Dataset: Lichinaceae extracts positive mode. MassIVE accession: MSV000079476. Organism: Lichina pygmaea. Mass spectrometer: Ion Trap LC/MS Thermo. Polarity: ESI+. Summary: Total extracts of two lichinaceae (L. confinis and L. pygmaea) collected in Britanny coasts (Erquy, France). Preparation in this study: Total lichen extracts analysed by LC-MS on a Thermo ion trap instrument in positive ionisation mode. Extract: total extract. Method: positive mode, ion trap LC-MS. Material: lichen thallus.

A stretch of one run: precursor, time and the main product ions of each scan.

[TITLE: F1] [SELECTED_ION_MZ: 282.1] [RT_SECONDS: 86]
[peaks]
• 265.1;100
• 247.1;54
• 163.0;11
• 184.1;9
• 170.0;6
• 177.1;5
• 151.1;5
• 212.1;5
• 263.2;4
• 135.0;4
• 136.9;4
• 128.1;4
• 264.3;3
• 156.0;3
• 148.9;3
• 100.2;3
• 81.1;3
• 180.9;3
• 123.0;2
• 198.1;2
$$$$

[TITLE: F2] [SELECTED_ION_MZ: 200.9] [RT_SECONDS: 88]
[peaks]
• 128.9;100
• 182.9;35
• 110.9;11
• 158.8;9
• 146.8;8
• 182.2;6
• 200.8;6
• 172.6;5
• 165.1;5
• 101.1;4
• 128.1;3
• 176.7;3
• 159.8;3
• 173.6;3
• 125.7;2
$$$$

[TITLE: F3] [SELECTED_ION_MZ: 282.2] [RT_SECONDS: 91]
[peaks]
• 265.0;100
• 247.2;67
• 150.8;11
• 181.1;6
• 163.2;6
• 156.1;5
• 263.9;5
• 136.9;5
• 246.1;5
• 211.9;5
• 184.1;4
• 225.9;4
• 198.2;4
• 95.3;4
• 207.5;4
• 168.3;3
• 146.9;3
• 263.0;3
• 183.1;3
• 206.5;3
• 222.9;3
• 174.9;3
• 121.1;3
• 135.0;3
• 149.1;3
• 166.9;2
• 258.4;2
• 164.8;2
$$$$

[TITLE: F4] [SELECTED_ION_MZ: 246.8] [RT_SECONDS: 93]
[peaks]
• 218.7;100
• 106.9;81
• 228.9;38
• 236.6;18
• 235.9;18
• 234.8;17
• 217.6;16
• 220.5;16
• 243.4;14
• 140.4;13
• 189.4;8
• 230.0;8
• 240.3;7
• 84.8;7
• 182.7;7
• 226.0;6
• 204.3;6
• 192.2;6
• 199.8;5
• 89.0;5
• 222.7;5
• 246.4;4
• 211.0;3
• 227.6;3
• 82.0;3
• 184.8;3
• 244.9;3
• 200.8;2
$$$$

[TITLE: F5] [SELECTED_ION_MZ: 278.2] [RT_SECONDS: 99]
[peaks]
• 166.1;100
• 278.1;33
• 151.3;6
• 167.1;4
• 259.8;2
$$$$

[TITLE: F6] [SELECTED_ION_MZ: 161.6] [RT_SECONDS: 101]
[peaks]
• 158.0;100
• 144.1;28
• 159.0;18
• 134.1;8
• 149.4;8
• 150.3;7
• 142.9;5
• 161.8;4
$$$$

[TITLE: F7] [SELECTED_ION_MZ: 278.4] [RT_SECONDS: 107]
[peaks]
• 166.1;100
• 278.1;46
• 151.1;6
• 260.8;4
• 167.0;4
• 269.0;3
$$$$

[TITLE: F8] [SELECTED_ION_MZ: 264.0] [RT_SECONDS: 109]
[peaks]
• 152.1;100
• 247.0;27
• 264.2;26
• 137.1;17
• 235.8;10
• 246.2;7
• 234.7;7
• 241.9;4
• 245.1;4
• 218.9;3
• 228.2;3
• 161.1;2
• 209.1;2
• 164.6;2
• 107.1;2
• 176.9;2
• 163.8;2
• 107.8;2
$$$$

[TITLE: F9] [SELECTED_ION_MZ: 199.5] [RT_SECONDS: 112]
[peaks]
• 180.8;100
• 141.0;34
• 74.1;32
• 163.1;23
• 158.1;21
• 100.0;19
• 170.7;15
• 175.5;15
• 152.8;11
• 117.2;10
• 157.1;10
• 176.9;9
• 181.9;9
• 171.5;8
• 174.1;8
• 148.7;7
• 128.7;7
• 95.2;6
• 195.7;5
• 126.2;5
• 68.8;5
• 107.0;5
• 59.8;5
• 138.3;5
• 154.1;4
• 96.9;4
• 155.1;4
• 165.1;4
$$$$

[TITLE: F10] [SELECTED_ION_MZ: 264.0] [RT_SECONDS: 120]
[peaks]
• 152.1;100
• 264.1;28
• 246.1;18
• 234.5;15
• 246.9;13
• 137.1;12
• 217.1;11
• 151.1;11
• 245.0;11
• 216.0;9
• 227.1;7
• 249.5;6
• 206.0;6
• 204.9;5
• 167.7;4
• 226.1;4
• 206.6;4
• 218.5;3
• 177.0;3
• 235.3;3
• 121.7;3
• 194.9;3
• 188.4;3
• 211.8;3
• 158.1;2
• 258.0;2
• 131.3;2
• 259.7;2
$$$$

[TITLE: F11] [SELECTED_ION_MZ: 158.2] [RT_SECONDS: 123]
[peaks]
• 106.9;100
• 124.8;73
• 140.9;38
• 140.2;24
• 101.9;15
• 130.9;10
• 147.9;9
• 103.2;8
• 138.8;8
• 96.8;8
• 129.8;5
• 113.8;5
• 123.8;5
• 112.1;5
• 121.2;5
• 95.1;4
• 155.5;4
• 146.8;4
• 148.6;4
• 84.0;3
• 126.5;3
• 143.1;3
• 83.2;3
• 129.1;3
• 54.4;3
• 145.9;3
• 125.8;3
• 87.8;2
$$$$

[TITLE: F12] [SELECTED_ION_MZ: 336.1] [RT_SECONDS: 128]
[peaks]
• 291.0;100
• 195.0;45
• 133.0;10
• 319.0;9
• 290.4;8
• 176.8;6
• 150.9;6
• 314.3;4
• 305.1;4
• 196.0;3
• 308.9;3
• 250.6;3
• 307.7;3
• 306.9;3
• 294.1;2
• 140.9;2
• 305.9;2
• 249.0;2
• 228.7;2
$$$$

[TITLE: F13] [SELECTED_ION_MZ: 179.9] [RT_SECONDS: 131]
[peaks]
• 162.8;100
• 160.9;13
• 151.1;7
• 167.1;7
• 176.6;7
• 170.7;6
• 179.8;4
• 73.0;3
• 158.8;3
• 137.4;3
• 121.9;3
• 156.5;3
• 168.3;3
• 150.2;3
• 152.0;2
• 138.8;2
$$$$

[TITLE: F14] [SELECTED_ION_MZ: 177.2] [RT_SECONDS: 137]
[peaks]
• 148.9;100
• 159.0;27
• 130.9;25
• 176.8;23
• 166.5;19
• 107.1;8
• 164.3;6
• 153.6;6
• 140.1;6
• 148.2;6
• 173.3;5
• 171.7;5
• 159.9;5
• 131.8;4
• 89.0;4
• 95.1;3
• 150.1;3
• 157.9;3
• 165.1;3
• 121.1;3
• 132.8;3
• 162.3;3
• 174.6;3
• 141.0;3
• 155.4;3
• 136.0;2
• 144.1;2
• 97.7;2
$$$$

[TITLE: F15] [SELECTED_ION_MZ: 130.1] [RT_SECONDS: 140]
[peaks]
• 73.9;100
• 84.2;53
• 118.2;17
• 85.0;14
• 102.6;10
• 57.3;9
• 89.0;8
• 88.0;6
• 127.7;5
• 82.9;4
• 111.0;2
$$$$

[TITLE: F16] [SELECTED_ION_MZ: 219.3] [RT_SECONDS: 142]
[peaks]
• 203.0;100
• 122.0;79
• 190.0;25
• 190.9;21
• 219.4;20
• 201.9;17
• 137.0;14
• 208.8;11
• 192.0;11
• 209.8;10
• 105.1;9
• 201.2;8
• 207.1;7
• 149.1;7
• 200.5;7
• 205.1;6
• 161.2;6
• 206.1;5
• 195.1;5
• 184.2;5
• 173.2;5
• 172.4;5
• 204.1;5
• 176.9;5
• 120.2;4
• 199.5;4
• 98.6;4
• 170.1;4
$$$$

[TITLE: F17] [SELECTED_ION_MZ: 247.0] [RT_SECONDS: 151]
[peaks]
• 106.9;100
• 140.8;20
• 218.6;16
• 139.9;14
• 235.6;11
• 243.9;9
• 89.0;8
• 228.9;7
• 242.0;6
• 243.2;6
• 106.2;5
• 236.7;4
• 228.2;4
• 188.4;4
• 229.9;4
• 233.4;4
• 200.0;4
• 190.0;3
• 201.1;3
• 183.5;3
• 203.2;3
• 245.4;3
• 99.0;3
• 161.7;3
• 220.0;3
• 149.0;3
• 221.8;3
• 184.7;3
$$$$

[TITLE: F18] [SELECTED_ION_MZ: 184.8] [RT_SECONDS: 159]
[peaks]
• 161.7;100
• 166.9;86
• 143.8;43
• 184.7;39
• 161.0;34
• 140.9;25
• 180.9;21
• 165.8;17
• 121.1;15
• 179.7;14
• 148.9;14
• 178.7;9
• 163.5;9
• 143.0;7
• 138.5;5
• 155.8;4
• 104.0;4
• 126.7;4
• 127.7;3
• 172.6;3
• 157.0;3
• 122.5;3
• 167.9;3
• 169.4;3
• 142.0;3
• 124.2;3
• 108.6;2
• 149.8;2
$$$$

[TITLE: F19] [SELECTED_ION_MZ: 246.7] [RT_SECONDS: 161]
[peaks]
• 218.7;100
• 106.8;98
• 228.9;88
• 236.7;38
• 246.8;25
• 172.4;24
• 217.5;23
• 235.9;21
• 233.8;18
• 210.4;15
• 213.0;10
• 140.8;10
• 84.9;10
• 192.8;10
• 228.1;10
• 106.2;9
• 222.8;9
• 211.1;9
• 203.2;8
• 231.2;8
• 120.0;7
• 226.4;7
• 122.7;7
• 183.0;6
• 98.9;5
• 199.1;5
• 177.2;5
• 184.7;4
$$$$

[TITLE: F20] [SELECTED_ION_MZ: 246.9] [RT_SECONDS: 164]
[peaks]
• 106.9;100
• 228.9;50
• 236.5;25
• 218.7;25
• 88.9;13
• 217.8;12
• 105.9;9
• 200.8;7
• 140.9;7
• 228.0;6
• 98.9;4
• 184.1;4
• 184.8;4
• 84.5;4
• 233.9;3
• 139.5;3
• 183.0;3
• 247.2;3
• 235.4;3
• 168.7;3
• 211.0;2
• 192.4;2
$$$$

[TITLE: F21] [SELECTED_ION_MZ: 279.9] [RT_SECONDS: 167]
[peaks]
• 204.6;100
• 149.1;54
• 166.1;16
• 167.1;13
• 205.7;12
• 222.9;5
• 234.9;3
• 257.0;2
$$$$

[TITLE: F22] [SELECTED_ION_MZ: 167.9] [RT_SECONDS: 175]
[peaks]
• 150.9;100
• 125.8;65
• 143.7;61
• 149.8;16
• 143.0;16
• 161.3;14
• 126.8;11
• 164.9;10
• 111.1;9
• 144.7;9
• 167.7;8
• 155.3;7
• 149.0;6
• 132.1;6
• 140.4;5
• 123.3;5
• 124.0;5
• 146.7;4
• 152.3;3
• 122.3;2
$$$$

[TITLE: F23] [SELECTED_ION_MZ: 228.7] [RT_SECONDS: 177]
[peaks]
• 204.6;100
• 210.9;94
• 210.0;90
• 228.9;82
• 217.9;49
• 186.7;31
• 146.7;29
• 216.1;25
• 200.9;24
• 170.0;23
• 218.7;20
• 203.1;19
• 107.0;18
• 221.9;18
• 192.9;17
• 185.4;16
• 220.0;16
• 172.7;14
• 140.5;13
• 169.1;13
• 197.1;13
• 223.5;12
• 133.1;12
• 191.4;11
• 222.7;11
• 147.8;10
• 168.0;9
• 158.9;9
$$$$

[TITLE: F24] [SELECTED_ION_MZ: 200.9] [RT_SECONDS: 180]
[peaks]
• 128.9;100
• 183.1;69
• 200.9;20
• 181.9;17
• 110.8;14
• 159.7;11
• 165.1;10
• 126.2;9
• 190.2;8
• 173.1;6
• 128.3;5
• 147.0;5
• 179.8;5
• 146.2;4
• 174.7;3
• 164.4;3
• 156.9;3
• 171.9;3
• 116.1;3
• 148.9;3
• 192.5;3
• 141.0;3
• 139.2;2
• 73.2;2
• 188.8;2
• 177.8;2
• 123.2;2
$$$$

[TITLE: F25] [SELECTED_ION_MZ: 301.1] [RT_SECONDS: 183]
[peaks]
• 283.1;100
• 282.1;30
• 277.4;24
• 254.8;23
• 272.8;23
• 290.3;21
• 284.1;20
• 299.6;18
• 237.7;14
• 263.1;12
• 272.0;11
• 227.0;11
• 245.0;10
• 199.1;9
• 301.3;9
• 274.7;9
• 228.9;9
• 281.3;8
• 276.0;8
• 285.1;7
• 263.7;6
• 276.6;6
• 286.1;6
• 288.7;4
• 257.7;4
• 286.8;4
• 256.1;3
• 202.0;3
$$$$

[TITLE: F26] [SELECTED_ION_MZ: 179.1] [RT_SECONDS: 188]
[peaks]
• 178.8;100
• 121.9;93
• 160.9;70
• 150.9;51
• 167.0;18
• 133.1;15
• 123.0;11
• 105.0;11
• 175.6;10
• 150.3;10
• 158.4;9
• 177.2;9
• 164.1;8
• 73.0;8
• 146.8;7
• 157.2;6
• 136.9;6
• 167.9;5
• 168.8;5
• 171.7;4
• 165.4;4
• 106.9;3
• 54.7;3
• 95.0;3
• 174.9;3
• 159.9;3
• 121.1;3
• 117.0;3
$$$$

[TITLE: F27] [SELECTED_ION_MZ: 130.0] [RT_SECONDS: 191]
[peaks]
• 74.0;100
• 127.1;50
• 56.9;30
• 112.1;14
• 116.2;13
• 117.0;10
• 110.9;9
• 97.0;9
• 102.1;6
• 82.7;5
• 100.7;3
• 58.4;3
$$$$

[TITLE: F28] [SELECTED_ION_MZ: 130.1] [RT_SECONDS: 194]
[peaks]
• 74.0;100
• 57.1;18
• 127.3;15
• 85.2;15
• 73.3;13
• 111.8;13
• 129.8;4
• 41.1;4
• 42.2;4
• 112.8;2
• 88.1;2
$$$$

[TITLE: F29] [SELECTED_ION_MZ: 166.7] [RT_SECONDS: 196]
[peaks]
• 125.8;100
• 143.6;79
• 148.8;61
• 151.0;19
• 147.9;19
• 111.1;16
• 161.4;12
• 160.7;11
• 149.8;9
• 154.9;8
• 142.5;7
• 130.8;7
• 121.4;7
• 166.7;6
• 110.3;6
• 140.1;5
• 83.0;4
• 128.7;3
• 145.3;3
• 107.1;3
• 164.9;3
• 131.8;2
• 138.3;2
• 146.6;2
$$$$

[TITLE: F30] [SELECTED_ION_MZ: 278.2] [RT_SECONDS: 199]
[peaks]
• 166.1;100
• 278.1;57
• 151.0;8
• 167.0;2
• 261.3;2
$$$$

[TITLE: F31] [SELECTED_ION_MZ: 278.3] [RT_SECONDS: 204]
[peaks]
• 166.1;100
• 278.2;27
• 151.1;7
• 167.1;4
$$$$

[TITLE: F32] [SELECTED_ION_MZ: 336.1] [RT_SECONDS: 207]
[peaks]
• 291.0;100
• 194.9;28
• 319.0;12
• 290.4;9
• 228.4;7
• 309.0;5
• 196.0;4
• 299.9;3
• 292.2;3
• 208.1;3
• 177.2;3
• 150.9;2
• 306.5;2
• 247.0;2
$$$$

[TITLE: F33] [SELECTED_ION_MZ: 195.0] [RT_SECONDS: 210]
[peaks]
• 132.9;100
• 135.0;52
• 176.9;45
• 89.1;28
• 58.0;26
• 150.7;22
• 176.1;13
• 88.5;12
• 137.1;11
• 182.6;10
• 107.0;10
• 192.0;8
• 153.8;8
• 135.9;8
• 171.6;7
• 177.9;6
• 188.8;5
• 141.0;5
• 167.3;5
• 131.6;4
• 165.7;4
• 105.8;3
• 192.8;3
• 59.0;2
• 152.2;2
$$$$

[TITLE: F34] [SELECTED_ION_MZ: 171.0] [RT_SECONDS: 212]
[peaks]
• 89.1;100
• 152.4;22
• 166.8;16
• 167.6;15
• 147.0;13
• 158.6;11
• 153.0;10
• 142.8;8
• 147.8;8
• 72.1;7
• 123.7;6
• 125.9;5
• 88.0;5
• 165.5;4
• 160.6;4
• 129.5;4
• 164.7;3
• 60.3;3
• 142.2;3
• 157.9;3
• 96.8;2
• 128.3;2
• 96.0;2
$$$$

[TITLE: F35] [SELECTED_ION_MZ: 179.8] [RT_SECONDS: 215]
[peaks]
• 163.0;100
• 150.9;59
• 160.8;52
• 162.0;27
• 122.9;24
• 137.0;23
• 175.7;20
• 165.0;17
• 168.4;11
• 105.5;10
• 121.9;9
• 152.0;9
• 108.2;8
• 142.7;8
• 104.0;7
• 73.0;6
• 173.7;6
• 179.8;5
• 155.6;5
• 171.4;5
• 139.0;5
• 107.0;4
• 164.1;4
• 66.8;4
• 175.0;4
• 176.4;4
• 169.7;3
• 120.8;3
$$$$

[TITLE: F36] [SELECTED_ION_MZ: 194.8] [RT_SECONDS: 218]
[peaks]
• 176.8;100
• 135.1;90
• 133.0;87
• 88.9;68
• 175.7;56
• 132.2;28
• 107.0;25
• 58.1;22
• 123.1;21
• 158.4;16
• 165.8;15
• 152.6;15
• 167.0;14
• 170.7;13
• 90.9;13
• 136.0;10
• 154.0;8
• 151.6;6
• 173.8;6
• 182.7;6
• 171.7;4
• 92.8;4
• 192.8;3
• 72.8;3
• 123.7;2
• 188.6;2
• 137.8;2
$$$$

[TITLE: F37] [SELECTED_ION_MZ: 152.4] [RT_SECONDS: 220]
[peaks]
• 134.9;100
• 108.0;55
• 149.0;54
• 110.8;53
• 128.8;45
• 133.8;44
• 129.8;43
• 139.9;40
• 150.3;36
• 128.0;32
• 145.5;31
• 140.8;27
• 147.0;24
• 107.1;23
• 152.8;16
• 89.1;15
• 90.1;10
• 124.2;7
• 125.2;7
• 94.6;5
• 143.6;3
• 98.3;3
• 141.9;3
• 70.9;2
• 126.5;2
• 142.9;2
$$$$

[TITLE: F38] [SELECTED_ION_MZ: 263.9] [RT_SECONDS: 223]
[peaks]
• 152.1;100
• 264.0;40
• 246.8;19
• 234.7;7
• 137.0;5
• 191.0;5
• 245.0;3
• 216.9;2
$$$$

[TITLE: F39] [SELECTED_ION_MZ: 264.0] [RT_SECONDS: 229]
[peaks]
• 152.1;100
• 247.0;29
• 264.2;18
• 246.4;12
• 137.1;9
• 234.8;8
• 235.8;5
• 151.2;5
• 245.0;3
$$$$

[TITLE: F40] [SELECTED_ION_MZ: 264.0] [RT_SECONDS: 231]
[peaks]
• 152.1;100
• 247.0;33
• 264.2;26
• 151.4;17
• 137.0;16
• 245.2;6
• 246.4;5
• 233.8;4
• 218.9;3
• 249.4;3
• 255.3;2
$$$$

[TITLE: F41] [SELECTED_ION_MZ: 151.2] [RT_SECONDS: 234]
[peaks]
• 132.8;100
• 127.8;62
• 89.0;41
• 145.6;23
• 106.8;15
• 144.8;8
• 105.4;7
• 150.8;6
• 114.1;6
• 133.9;5
• 109.9;5
• 147.9;5
• 138.9;4
• 45.0;4
• 121.8;4
• 107.8;3
• 139.7;3
$$$$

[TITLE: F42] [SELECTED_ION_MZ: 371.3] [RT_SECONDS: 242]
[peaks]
• 258.8;100
• 240.7;74
• 146.8;54
• 354.6;48
• 342.2;38
• 324.8;33
• 371.3;32
• 353.1;22
• 282.9;22
• 347.8;21
• 128.8;21
• 311.9;20
• 272.7;18
• 364.9;17
• 303.9;17
• 267.9;16
• 254.8;16
• 351.3;15
• 361.4;15
• 327.1;14
• 201.8;13
• 345.3;12
• 355.3;11
• 287.0;11
• 325.9;10
• 358.8;10
• 296.8;10
• 242.5;10
$$$$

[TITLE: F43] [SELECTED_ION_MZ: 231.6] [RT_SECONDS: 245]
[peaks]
• 213.0;100
• 220.5;85
• 214.0;81
• 202.9;68
• 184.7;62
• 186.1;59
• 225.6;51
• 169.5;42
• 189.3;37
• 175.1;36
• 161.2;36
• 157.0;36
• 228.1;30
• 190.5;24
• 130.9;24
• 219.1;24
• 122.0;23
• 204.8;20
• 134.7;19
• 218.4;19
• 172.8;19
• 207.6;17
• 102.8;16
• 185.5;16
• 113.1;16
• 171.0;15
• 217.2;12
• 174.3;12
$$$$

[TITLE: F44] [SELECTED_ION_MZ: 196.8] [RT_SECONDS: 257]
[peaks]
• 178.8;100
• 183.9;52
• 154.9;35
• 172.7;27
• 188.0;18
• 150.0;17
• 178.1;17
• 179.9;16
• 91.3;15
• 141.0;15
• 105.2;14
• 134.9;14
• 81.3;14
• 151.0;14
• 133.9;13
• 177.0;13
• 89.3;13
• 114.2;12
• 88.3;11
• 173.9;11
• 196.9;11
• 140.1;10
• 186.6;9
• 133.1;9
• 137.0;8
• 189.7;7
• 168.6;7
• 181.8;7
$$$$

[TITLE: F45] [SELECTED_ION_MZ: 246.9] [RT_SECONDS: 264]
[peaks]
• 106.9;100
• 229.1;30
• 140.7;19
• 228.3;12
• 89.0;11
• 106.3;11
• 236.5;10
• 218.8;9
• 210.8;9
• 200.6;8
• 222.7;7
• 85.0;7
• 187.1;6
• 229.7;6
• 139.1;5
• 98.0;4
• 217.9;4
• 172.0;4
• 132.5;4
• 193.1;4
• 212.8;3
• 174.6;3
• 84.3;3
• 182.7;3
• 211.5;3
• 235.6;3
• 70.7;3
• 206.9;3
$$$$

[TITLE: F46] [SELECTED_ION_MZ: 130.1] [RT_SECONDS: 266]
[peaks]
• 74.0;100
• 57.0;76
• 130.3;31
• 118.6;14
• 103.3;9
• 88.0;7
• 112.8;5
• 111.3;5
• 84.2;4
• 89.3;3
$$$$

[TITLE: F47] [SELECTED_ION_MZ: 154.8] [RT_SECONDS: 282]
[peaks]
• 136.8;100
• 128.0;94
• 114.2;39
• 138.0;33
• 143.3;26
• 127.2;24
• 84.1;20
• 151.1;19
• 154.7;18
• 148.9;17
• 85.2;16
• 112.2;16
• 135.6;14
• 71.0;14
• 109.0;14
• 98.9;13
• 131.1;13
• 139.0;13
• 109.9;13
• 94.2;12
• 67.0;11
• 83.0;9
• 113.0;8
• 152.0;7
• 142.0;7
• 96.2;5
• 141.1;5
• 133.4;5
$$$$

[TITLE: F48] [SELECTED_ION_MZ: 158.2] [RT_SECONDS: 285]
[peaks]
• 140.9;100
• 139.9;40
• 124.9;39
• 102.1;38
• 153.8;35
• 85.0;32
• 88.0;29
• 116.0;28
• 139.0;24
• 99.0;19
• 87.0;19
• 113.8;18
• 112.0;18
• 130.1;16
• 86.1;15
• 106.9;14
• 122.7;12
• 71.0;10
• 126.6;9
• 115.2;8
• 112.9;8
• 100.0;8
• 83.9;7
• 102.8;6
• 74.1;6
• 117.4;5
• 121.2;5
• 129.2;4
$$$$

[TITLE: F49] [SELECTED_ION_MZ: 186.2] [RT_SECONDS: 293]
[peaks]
• 116.0;100
• 169.0;19
• 98.9;10
• 167.1;9
• 168.1;8
• 71.1;5
• 142.7;4
• 157.9;3
• 151.1;2
• 186.2;2
$$$$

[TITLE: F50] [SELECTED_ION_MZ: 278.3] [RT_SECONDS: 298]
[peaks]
• 166.1;100
• 278.1;47
• 167.1;8
• 151.0;6
$$$$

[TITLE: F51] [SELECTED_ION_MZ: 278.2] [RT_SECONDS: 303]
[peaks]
• 166.1;100
• 278.2;41
• 165.5;7
• 151.1;6
• 167.1;2
$$$$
